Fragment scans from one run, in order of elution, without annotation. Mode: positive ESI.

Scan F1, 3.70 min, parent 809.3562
216.093 <318>
231.095 <253>
237.118 <451>
244.089 <1000>
343.156 <631>
426.193 <213>
444.200 <325>
555.231 <278>
573.243 <243>
809.360 <207>

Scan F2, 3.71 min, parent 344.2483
132.100 <100>
185.161 <1000>
186.165 <108>
199.176 <92>
213.155 <162>
229.149 <129>
231.165 <98>
245.183 <187>
246.184 <86>
267.056 <112>

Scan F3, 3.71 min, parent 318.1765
132.077 <456>
136.073 <273>
142.061 <258>
144.078 <398>
146.056 <295>
156.076 <224>
159.090 <1000>
160.089 <222>
170.058 <307>
188.066 <866>

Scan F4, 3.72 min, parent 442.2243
120.079 <255>
129.100 <229>
136.075 <240>
197.127 <198>
215.135 <299>
237.117 <212>
243.122 <313>
316.148 <1000>
317.153 <332>
428.178 <229>

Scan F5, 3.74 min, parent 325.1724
122.059 <34>
124.076 <42>
126.091 <37>
136.074 <562>
137.078 <78>
159.088 <29>
164.069 <1000>
165.073 <101>
182.078 <157>
270.113 <34>

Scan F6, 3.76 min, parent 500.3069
157.096 <397>
173.127 <736>
183.147 <418>
185.091 <1000>
201.123 <604>
203.138 <427>
211.143 <503>
280.163 <601>
298.175 <675>
387.223 <727>

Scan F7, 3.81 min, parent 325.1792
108.079 <43>
126.092 <263>
136.077 <991>
137.061 <227>
137.080 <110>
164.072 <1000>
165.056 <164>
165.076 <121>
182.082 <376>
183.088 <52>

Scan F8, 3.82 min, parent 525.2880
120.082 <106>
136.073 <149>
159.096 <113>
180.101 <121>
201.123 <112>
203.074 <108>
279.136 <110>
306.145 <130>
412.182 <113>
525.289 <1000>

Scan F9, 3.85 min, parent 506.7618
120.082 <916>
129.105 <761>
136.077 <1000>
158.081 <461>
159.094 <698>
201.127 <609>
226.154 <550>
229.159 <452>
279.138 <600>
504.229 <529>

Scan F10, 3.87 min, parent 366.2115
103.057 <45>
110.074 <36>
120.083 <679>
121.088 <70>
144.084 <238>
162.095 <314>
207.117 <1000>
208.120 <91>
279.177 <69>
364.194 <38>

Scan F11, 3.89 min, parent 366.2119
103.057 <59>
120.084 <1000>
121.086 <139>
144.084 <301>
162.095 <313>
175.042 <56>
194.084 <69>
207.117 <909>
208.123 <123>
279.174 <73>

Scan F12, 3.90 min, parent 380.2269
101.074 <74>
110.074 <73>
120.084 <214>
143.123 <134>
166.093 <87>
187.148 <1000>
188.153 <81>
201.122 <71>
221.132 <89>
363.203 <77>

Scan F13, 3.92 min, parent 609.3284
120.083 <60>
129.106 <37>
130.054 <39>
159.103 <52>
182.083 <51>
186.127 <39>
301.135 <42>
346.178 <44>
449.186 <38>
609.330 <1000>

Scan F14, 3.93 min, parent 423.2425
120.084 <692>
126.097 <372>
129.106 <470>
132.084 <354>
132.105 <336>
159.097 <1000>
170.064 <916>
210.161 <374>
257.142 <363>
421.207 <403>

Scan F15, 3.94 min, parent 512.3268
129.106 <580>
185.172 <542>
187.113 <402>
199.114 <732>
227.111 <1000>
231.176 <312>
355.210 <343>
387.173 <391>
453.219 <429>
496.305 <334>

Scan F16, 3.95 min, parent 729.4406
155.082 <331>
181.099 <331>
187.112 <615>
215.143 <376>
216.105 <1000>
217.108 <472>
329.192 <352>
412.235 <854>
430.243 <496>
525.322 <594>

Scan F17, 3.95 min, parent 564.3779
120.085 <995>
133.090 <1000>
136.080 <489>
137.081 <426>
169.108 <491>
177.118 <682>
201.127 <434>
208.124 <491>
217.124 <732>
240.139 <426>

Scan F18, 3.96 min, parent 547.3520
120.084 <492>
136.080 <1000>
143.124 <359>
164.076 <357>
176.120 <366>
180.109 <471>
201.127 <366>
215.147 <720>
544.213 <424>
545.250 <387>

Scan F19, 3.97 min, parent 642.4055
136.080 <387>
187.114 <849>
197.134 <286>
214.161 <379>
225.129 <349>
242.160 <617>
325.199 <1000>
326.184 <479>
343.209 <835>
438.286 <452>

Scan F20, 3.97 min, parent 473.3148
120.086 <325>
132.106 <541>
185.170 <951>
197.132 <721>
201.131 <328>
213.165 <312>
214.167 <317>
215.146 <369>
229.158 <273>
243.142 <1000>

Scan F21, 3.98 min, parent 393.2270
120.085 <1000>
136.078 <346>
138.094 <373>
141.108 <711>
155.123 <716>
166.092 <748>
183.119 <362>
191.040 <512>
200.145 <997>
391.197 <427>

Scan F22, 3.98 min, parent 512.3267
110.073 <672>
129.107 <1000>
152.079 <544>
185.172 <484>
187.149 <796>
215.144 <831>
227.112 <491>
286.155 <496>
341.159 <511>
387.164 <594>

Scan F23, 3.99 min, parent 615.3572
157.103 <298>
167.087 <583>
185.098 <678>
201.129 <764>
203.145 <311>
229.128 <184>
280.176 <402>
298.186 <267>
387.238 <1000>
388.241 <317>

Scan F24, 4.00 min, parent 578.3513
110.076 <780>
120.083 <148>
195.121 <133>
251.159 <150>
320.185 <298>
348.179 <1000>
349.181 <247>
433.274 <178>
461.268 <290>
578.346 <426>

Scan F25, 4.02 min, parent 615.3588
157.102 <321>
167.087 <581>
173.134 <195>
185.098 <779>
201.130 <749>
203.146 <302>
280.176 <555>
298.187 <240>
387.238 <1000>
388.241 <270>

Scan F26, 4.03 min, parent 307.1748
123.073 <110>
136.081 <636>
138.096 <531>
148.081 <119>
157.103 <148>
164.076 <1000>
165.079 <204>
167.087 <112>
182.085 <142>
201.129 <337>

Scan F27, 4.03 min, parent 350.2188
120.085 <1000>
157.138 <816>
159.100 <210>
166.094 <244>
180.108 <184>
188.078 <453>
189.068 <205>
191.120 <261>
348.203 <254>
350.216 <186>

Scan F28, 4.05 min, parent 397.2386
120.084 <368>
129.106 <646>
173.133 <1000>
174.138 <175>
209.099 <262>
226.124 <244>
233.171 <152>
244.136 <273>
373.196 <172>
391.209 <174>

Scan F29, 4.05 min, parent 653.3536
110.077 <33>
136.080 <75>
173.132 <44>
226.124 <43>
334.115 <37>
372.231 <44>
376.215 <34>
635.274 <35>
651.271 <51>
653.355 <1000>

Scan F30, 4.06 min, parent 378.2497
120.084 <1000>
145.069 <269>
172.121 <396>
180.111 <275>
185.170 <279>
217.144 <399>
221.137 <264>
287.142 <312>
345.156 <407>
346.161 <526>

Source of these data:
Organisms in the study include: Homo sapiens, Rattus norvegicus
Acquired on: maXis
Preparation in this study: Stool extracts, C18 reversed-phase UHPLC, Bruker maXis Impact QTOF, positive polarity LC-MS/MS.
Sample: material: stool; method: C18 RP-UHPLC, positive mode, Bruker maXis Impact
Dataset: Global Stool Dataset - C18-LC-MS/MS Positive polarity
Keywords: Stool
MassIVE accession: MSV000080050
